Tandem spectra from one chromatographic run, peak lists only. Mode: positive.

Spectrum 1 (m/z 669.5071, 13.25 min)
> 50 %: 622.030. 15–50 %: 602.023 540.012. ≤ 15 %: 623.026 582.023 648.995 640.987 624.049 624.016 603.033 639.989 532.125 562.013 619.514 359.262 638.982 447.878.

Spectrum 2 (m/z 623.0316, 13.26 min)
> 50 %: 540.006 623.031. 15–50 %: 477.989 558.015 475.992 393.969 455.987. ≤ 15 %: 413.977 415.971 541.007 331.953 351.961 457.980 289.942 291.938 478.990 373.962 290.926.

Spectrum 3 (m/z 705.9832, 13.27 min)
> 50 %: 644.011 705.984. 15–50 %: 602.023 645.013. ≤ 15 %: 622.021 582.000 657.981 686.984 603.044 643.927 407.226 237.998 187.983 432.952 327.841.

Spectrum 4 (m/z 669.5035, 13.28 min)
> 50 %: 622.029. 15–50 %: 602.025 623.036. ≤ 15 %: 540.005 477.988 641.016 541.001 619.468 657.000 539.971 630.501 650.521 624.064.

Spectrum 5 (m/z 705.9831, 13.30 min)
> 50 %: 644.011 705.984. 15–50 %: 602.018 645.011. ≤ 15 %: 685.980 603.024 562.771 641.023 349.174 622.032 373.973 657.977 411.870 567.947 334.900.

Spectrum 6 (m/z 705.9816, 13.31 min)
> 50 %: 644.011 705.984. 15–50 %: 602.024 645.014 582.017 603.034. ≤ 15 %: 622.016 154.944 685.981 617.965 266.924 477.238 157.963 593.969 637.969 647.027 683.263 590.824.

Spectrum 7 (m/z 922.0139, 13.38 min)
> 50 %: 922.009. ≤ 15 %: 622.025 305.170 301.143 175.039 143.054 459.141.

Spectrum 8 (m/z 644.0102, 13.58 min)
> 50 %: 644.009 602.023. 15–50 %: 603.017 582.022. ≤ 15 %: 518.004 540.017 393.958 538.007 455.988 561.997 639.974 245.935 637.970 474.000 337.197 597.978 267.907 331.958.

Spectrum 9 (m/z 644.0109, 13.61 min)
> 50 %: 602.026 644.006. 15–50 %: 582.015. ≤ 15 %: 637.978 603.031 639.969 539.982 455.992 457.994 640.981 356.232 435.982 351.938 519.990 204.079 278.140 562.005 381.838.

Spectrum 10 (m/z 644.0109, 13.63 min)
> 50 %: 644.010 602.022. ≤ 15 %: 603.014 518.003 582.022 641.004 540.029 562.008 639.960 311.954 393.974 373.967 332.996 581.935 501.974 637.974 316.885 536.388.

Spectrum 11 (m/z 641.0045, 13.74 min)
> 50 %: 602.021. 15–50 %: 603.019 540.006. ≤ 15 %: 641.009 455.990 541.992 582.006 538.002 519.977 604.027 619.974 601.922 393.975 517.953 518.014 100.975 288.925 602.899.

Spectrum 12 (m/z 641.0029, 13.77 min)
> 50 %: 602.022. ≤ 15 %: 603.026 582.016 640.999 540.001 518.006 520.009 604.016 490.142.

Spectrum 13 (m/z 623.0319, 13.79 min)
> 50 %: 540.005 623.031. 15–50 %: 477.988 558.017 393.971 455.987 475.992 413.977. ≤ 15 %: 415.971 541.009 331.953 351.959 289.943 353.955 457.983 287.948 559.018 290.928.

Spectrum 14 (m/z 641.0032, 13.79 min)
> 50 %: 602.022. 15–50 %: 603.016 640.996. ≤ 15 %: 582.014 518.002 604.044 540.011 631.022 605.003 563.760 537.996 591.977 541.989 181.951 291.961.

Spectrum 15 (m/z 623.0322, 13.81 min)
> 50 %: 540.006 623.032. 15–50 %: 477.988 558.017 393.971 475.993 455.988. ≤ 15 %: 413.976 331.954 415.973 541.009 351.960 289.943 457.983 353.953 559.018 478.990 395.965.

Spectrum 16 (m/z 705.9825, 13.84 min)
> 50 %: 644.009 705.985. 15–50 %: 602.031 645.014. ≤ 15 %: 637.968 380.958 622.038 200.933 265.085 643.916 339.223 601.917 582.021 457.980.

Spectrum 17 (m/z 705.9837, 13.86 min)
> 50 %: 644.014 602.025 705.985. 15–50 %: 645.017 582.010. ≤ 15 %: 622.014 685.996 603.031 643.830 519.013 140.069 518.001 247.016 615.976 685.954 695.067 138.993 395.975.

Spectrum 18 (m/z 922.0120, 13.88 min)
> 50 %: 922.010. ≤ 15 %: 644.008 265.869 300.081 540.000 623.024 770.705 316.966.

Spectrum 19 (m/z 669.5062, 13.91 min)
> 50 %: 622.029. 15–50 %: 602.016. ≤ 15 %: 540.007 623.045 648.989 641.032 603.034 519.998 621.953 478.020 253.193.

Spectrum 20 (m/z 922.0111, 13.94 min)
> 50 %: 922.013. ≤ 15 %: 623.044 622.022 555.894 577.460 334.806 213.049 494.565 303.123 415.963 317.009.

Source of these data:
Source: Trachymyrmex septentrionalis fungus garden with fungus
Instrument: maXis
Run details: method: C18 reverse phase, ESI positive, maXis Q-TOF; strain: JKS1884; extract: dichloromethane-methanol 2:1; material: fungus garden
Data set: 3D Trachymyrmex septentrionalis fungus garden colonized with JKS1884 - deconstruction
